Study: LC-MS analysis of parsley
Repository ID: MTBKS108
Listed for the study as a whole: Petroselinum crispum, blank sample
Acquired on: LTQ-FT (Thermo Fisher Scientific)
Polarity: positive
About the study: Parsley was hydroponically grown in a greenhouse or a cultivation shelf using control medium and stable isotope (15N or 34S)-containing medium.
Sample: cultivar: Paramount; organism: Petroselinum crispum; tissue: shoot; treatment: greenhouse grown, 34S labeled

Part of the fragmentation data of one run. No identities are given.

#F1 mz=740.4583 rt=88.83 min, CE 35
253.0501 (92), 271.0954 (97), 272.2982 (169), 308.1139 (96), 309.0233 (88), 312.8589 (143), 325.2440 (112), 326.7018 (305), 382.2542 (119), 384.3131 (299), 402.2581 (81), 407.1116 (253), 437.2160 (119), 439.0830 (96), 451.5532 (104), 457.3303 (133), 480.6864 (96), 494.4812 (104), 495.4711 (174), 530.4785 (267), 531.6489 (112), 562.5301 (170), 578.4987 (657), 599.4473 (199), 640.4760 (290), 650.2885 (104), 652.4627 (286), 676.3557 (104), 679.5036 (155), 681.5793 (170), 687.4660 (232), 696.5560 (166), 705.3647 (96), 720.3506 (218), 722.4650 (999), 723.2878 (118)

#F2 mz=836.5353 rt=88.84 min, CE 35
263.0352 (67), 277.2311 (133), 295.1036 (62), 313.3725 (848), 314.3339 (188), 317.3330 (45), 337.3939 (334), 372.1254 (71), 467.0350 (137), 472.3174 (44), 528.5283 (52), 541.2791 (787), 542.5001 (137), 543.3788 (82), 565.2954 (480), 574.1661 (321), 575.5039 (999), 591.6559 (114), 592.7436 (69), 593.4176 (442), 595.3807 (57), 610.2610 (71), 617.5818 (62), 683.8269 (57), 707.4184 (49), 708.3801 (67), 749.2864 (49), 803.4985 (409), 820.4222 (83), 821.2792 (887)

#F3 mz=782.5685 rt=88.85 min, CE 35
502.3683 (999), 520.3559 (734), 764.6376 (59)

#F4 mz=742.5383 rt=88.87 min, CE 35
225.1777 (379), 270.2793 (286), 271.1505 (591), 292.9011 (341), 309.3014 (778), 335.2537 (316), 352.3571 (249), 361.9922 (230), 447.3978 (655), 462.5594 (608), 480.5374 (504), 502.5649 (526), 518.4684 (692), 536.1591 (266), 545.2634 (360), 547.4622 (303), 560.7885 (610), 576.5889 (573), 579.5820 (648), 583.1348 (267), 599.4689 (477), 601.4305 (999), 612.6926 (230), 635.5146 (490), 639.8090 (285), 659.3330 (230), 666.4537 (267), 669.0084 (341), 689.3484 (397), 706.6740 (300), 707.2838 (295), 711.1603 (344), 714.5416 (257), 724.0302 (474), 724.6505 (886), 725.5438 (477)

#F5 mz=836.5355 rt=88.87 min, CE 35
313.2435 (822), 314.2723 (219), 315.3112 (111), 330.9794 (49), 335.2027 (140), 337.2189 (252), 338.1636 (58), 467.2486 (68), 541.3384 (603), 542.3297 (100), 543.2802 (55), 565.2626 (293), 573.8574 (57), 574.7835 (109), 575.6140 (892), 577.5126 (46), 591.4109 (148), 592.3352 (91), 593.4756 (370), 610.6424 (48), 648.3431 (75), 662.3276 (47), 749.3496 (51), 785.4793 (125), 803.4531 (418), 821.0727 (999)

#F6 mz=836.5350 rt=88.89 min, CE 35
313.2576 (240), 314.2585 (256), 335.3353 (175), 336.2759 (171), 541.3564 (121), 542.3480 (226), 563.3852 (70), 564.2740 (87), 573.4758 (131), 574.6072 (540), 576.5782 (44), 591.3093 (82), 592.4095 (396), 748.2416 (50), 766.4423 (84), 784.3904 (162), 801.4680 (43), 802.5266 (311), 820.1951 (999)

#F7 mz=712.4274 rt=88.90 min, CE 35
307.2040 (86), 487.3603 (47), 497.3347 (114), 515.3836 (999), 522.5459 (54), 533.2952 (150), 592.6563 (40), 599.5114 (335), 600.6618 (489), 677.1857 (133), 694.4536 (173)

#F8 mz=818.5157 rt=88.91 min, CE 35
260.0178 (69), 261.2675 (53), 313.3055 (185), 335.3136 (128), 427.2960 (56), 452.5291 (67), 487.4667 (48), 490.0663 (43), 491.2352 (118), 539.3746 (138), 561.3048 (61), 562.2708 (202), 573.5772 (57), 574.5280 (171), 579.4528 (89), 591.2549 (52), 592.3170 (999), 598.4409 (84), 666.3946 (58), 683.2213 (87), 726.2033 (107), 730.5043 (49), 764.6559 (126), 770.5136 (61), 782.5029 (196), 800.5678 (620)

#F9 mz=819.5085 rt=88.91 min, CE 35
315.2661 (75), 337.3616 (65), 436.4859 (103), 526.7280 (48), 531.1390 (43), 541.3093 (204), 543.2690 (94), 562.4802 (72), 563.2360 (70), 565.3868 (137), 575.4937 (153), 592.3224 (85), 593.3621 (470), 617.6754 (66), 638.4142 (70), 641.2563 (47), 655.5379 (55), 657.6174 (40), 679.3534 (56), 747.2865 (57), 761.9832 (999), 762.5944 (769), 785.2126 (42), 803.4357 (338), 804.3242 (45)

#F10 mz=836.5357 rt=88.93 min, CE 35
243.1670 (44), 313.3568 (681), 317.3336 (59), 335.2317 (418), 467.2701 (58), 489.3804 (47), 541.2977 (388), 563.2149 (309), 573.3980 (789), 575.3498 (71), 591.2849 (768), 592.4480 (44), 593.4193 (61), 747.3389 (80), 765.4158 (70), 783.3983 (186), 801.5002 (418), 818.7705 (232), 819.3784 (999)

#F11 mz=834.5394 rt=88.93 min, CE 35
261.2949 (120), 313.3860 (501), 335.3461 (239), 465.5466 (79), 469.3531 (41), 539.3490 (197), 561.3853 (278), 573.4975 (889), 591.3342 (794), 745.4106 (52), 763.1562 (79), 781.5140 (88), 799.3568 (402), 817.3098 (999)

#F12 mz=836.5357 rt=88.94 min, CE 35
261.1103 (57), 262.3240 (48), 313.3390 (367), 335.4089 (255), 336.3147 (114), 337.3803 (70), 468.3615 (52), 541.3125 (155), 542.2435 (198), 563.2800 (113), 564.2742 (227), 573.5462 (196), 574.4792 (710), 591.3870 (141), 592.3709 (801), 766.4158 (87), 784.3913 (120), 801.8802 (53), 802.4926 (519), 819.7359 (316), 820.3426 (999)

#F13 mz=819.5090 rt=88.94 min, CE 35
313.3138 (66), 314.3101 (85), 335.2540 (71), 467.9404 (44), 491.4198 (53), 541.3766 (67), 542.3703 (103), 563.3336 (60), 564.3654 (57), 573.8807 (44), 574.6877 (211), 591.5048 (168), 592.3998 (744), 616.5464 (43), 622.2504 (42), 637.1534 (77), 748.3898 (44), 761.4451 (999), 766.4006 (48), 783.9372 (100), 784.6953 (107), 801.9107 (72), 802.5679 (573)

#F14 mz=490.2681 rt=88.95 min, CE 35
165.0729 (129), 237.0742 (268), 253.0229 (91), 310.0503 (53), 316.3676 (41), 324.7939 (283), 340.9048 (169), 380.9483 (240), 382.4409 (355), 383.1281 (999), 400.8484 (71), 411.4026 (59), 413.1770 (97), 429.3674 (61), 446.3335 (51), 447.0494 (67), 454.8116 (631), 459.4472 (43), 471.6756 (231), 472.4098 (663), 473.2813 (226)

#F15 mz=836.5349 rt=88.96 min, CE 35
261.1989 (89), 313.3565 (685), 317.3218 (79), 335.2747 (347), 467.1826 (76), 539.5878 (66), 541.2199 (398), 563.2099 (384), 573.4240 (837), 574.4688 (66), 575.6161 (88), 591.2555 (999), 746.9256 (43), 747.6290 (56), 783.4179 (219), 801.4340 (491), 818.7296 (321), 819.3485 (983)

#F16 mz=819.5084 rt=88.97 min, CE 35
313.3055 (347), 317.3291 (45), 335.3188 (170), 353.2619 (52), 489.1929 (52), 541.3708 (233), 563.2165 (162), 573.4560 (233), 591.3497 (999), 747.3675 (111), 765.4577 (68), 783.5152 (143), 801.3873 (558)

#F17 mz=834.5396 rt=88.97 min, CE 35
261.1077 (131), 317.3333 (136), 335.2785 (438), 464.9882 (87), 538.6594 (54), 539.3237 (262), 561.2739 (322), 573.4533 (717), 591.3870 (975), 745.3414 (113), 763.4473 (52), 781.4150 (228), 798.8199 (160), 799.5206 (391), 816.5826 (102), 817.2264 (999)

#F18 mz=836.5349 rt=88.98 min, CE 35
261.3016 (42), 313.3479 (292), 314.3253 (213), 335.4074 (169), 336.3047 (163), 540.3113 (53), 541.3666 (97), 542.3857 (117), 563.3018 (69), 564.2820 (253), 573.9366 (331), 574.5793 (445), 591.2365 (77), 592.3771 (608), 609.1544 (57), 616.3394 (67), 748.5937 (65), 766.5322 (54), 801.8071 (44), 802.4691 (395), 820.2592 (999)

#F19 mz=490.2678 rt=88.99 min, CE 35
165.0363 (83), 237.1550 (162), 250.8653 (54), 252.7838 (120), 264.9604 (40), 280.9654 (93), 324.9435 (57), 339.0280 (45), 368.9129 (54), 381.0362 (118), 382.0736 (58), 382.8227 (999), 410.9727 (41), 412.3458 (68), 447.2754 (40), 454.7580 (252), 472.1831 (243), 473.1712 (144)

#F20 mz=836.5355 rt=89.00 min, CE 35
243.1473 (44), 261.2608 (71), 317.3333 (58), 335.3353 (331), 337.1797 (46), 467.1685 (87), 539.1925 (63), 541.3352 (368), 563.2114 (263), 573.5187 (999), 575.3809 (77), 591.2913 (689), 608.3301 (49), 615.5433 (45), 765.3465 (71), 783.4052 (128), 801.3932 (539), 818.5161 (71), 819.2072 (982)

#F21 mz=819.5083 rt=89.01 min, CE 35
261.1594 (44), 313.3755 (274), 335.2541 (141), 541.2719 (255), 563.2923 (211), 573.4348 (327), 591.4120 (999), 593.3909 (56), 681.6257 (40), 747.4362 (109), 765.3526 (108), 783.4409 (123), 800.8661 (75), 801.5048 (435)

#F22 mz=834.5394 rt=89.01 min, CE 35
313.3395 (594), 317.3034 (78), 335.3483 (375), 539.3229 (430), 543.3804 (48), 561.2446 (273), 573.5183 (953), 590.8919 (254), 591.5334 (532), 693.7454 (88), 745.5188 (84), 763.4507 (97), 781.3857 (102), 799.5150 (402), 817.1816 (999)

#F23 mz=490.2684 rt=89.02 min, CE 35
164.8929 (88), 237.1268 (144), 251.0684 (42), 280.9413 (89), 296.3526 (54), 325.0314 (49), 380.7003 (68), 382.9265 (999), 454.8530 (102), 472.1002 (98), 472.9240 (233)

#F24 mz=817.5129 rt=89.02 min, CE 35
261.3250 (113), 287.2566 (51), 313.2665 (297), 335.2699 (150), 369.3755 (48), 539.3273 (219), 561.1806 (235), 573.4428 (294), 591.2657 (999), 681.5381 (40), 745.4525 (88), 781.5095 (122), 799.3692 (465)

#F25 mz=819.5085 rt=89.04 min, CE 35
261.1879 (116), 335.3126 (213), 467.2587 (57), 541.3409 (180), 545.4158 (43), 563.3068 (158), 573.5400 (370), 591.4248 (999), 747.4727 (142), 765.4516 (88), 783.2545 (120), 801.4135 (539)

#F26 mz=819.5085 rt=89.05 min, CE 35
261.2141 (57), 313.3910 (206), 314.2933 (75), 541.4113 (101), 542.3550 (47), 563.4888 (112), 564.4625 (94), 573.5219 (50), 574.5707 (204), 591.5887 (250), 592.5030 (870), 594.2564 (51), 616.2601 (66), 637.4134 (43), 648.5783 (49), 658.4844 (42), 682.5888 (66), 748.4520 (85), 761.3377 (999), 766.5960 (44), 784.4771 (72), 801.9653 (55), 802.5947 (461)

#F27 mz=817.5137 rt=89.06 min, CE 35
313.3676 (149), 335.3029 (237), 491.3631 (44), 539.3275 (223), 561.3184 (102), 573.4064 (256), 591.3610 (999), 745.4847 (80), 763.2574 (65), 781.3737 (105), 799.3644 (562)

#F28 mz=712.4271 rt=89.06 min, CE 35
283.1702 (67), 307.3827 (47), 423.3653 (41), 497.4060 (181), 515.2920 (999), 533.2510 (171), 599.5988 (262), 600.4731 (130), 677.1528 (70)

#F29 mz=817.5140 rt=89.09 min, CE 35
261.1930 (134), 313.3451 (239), 335.2767 (115), 409.2211 (46), 491.6795 (41), 507.4448 (55), 539.3105 (184), 561.3404 (179), 573.4794 (360), 590.8873 (124), 591.5250 (999), 615.4427 (41), 666.3487 (41), 681.6861 (52), 683.0666 (73), 745.3741 (62), 763.4630 (53), 781.3505 (122), 799.3607 (639)

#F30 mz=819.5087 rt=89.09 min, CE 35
313.2360 (153), 314.3478 (114), 335.4166 (68), 336.3494 (46), 453.3509 (44), 492.2178 (75), 541.4293 (94), 542.3382 (69), 564.3148 (76), 574.5327 (231), 591.4164 (105), 592.4731 (788), 637.1347 (55), 730.2427 (63), 748.4757 (48), 761.3528 (999), 766.1457 (144), 784.3655 (144), 802.4319 (436)
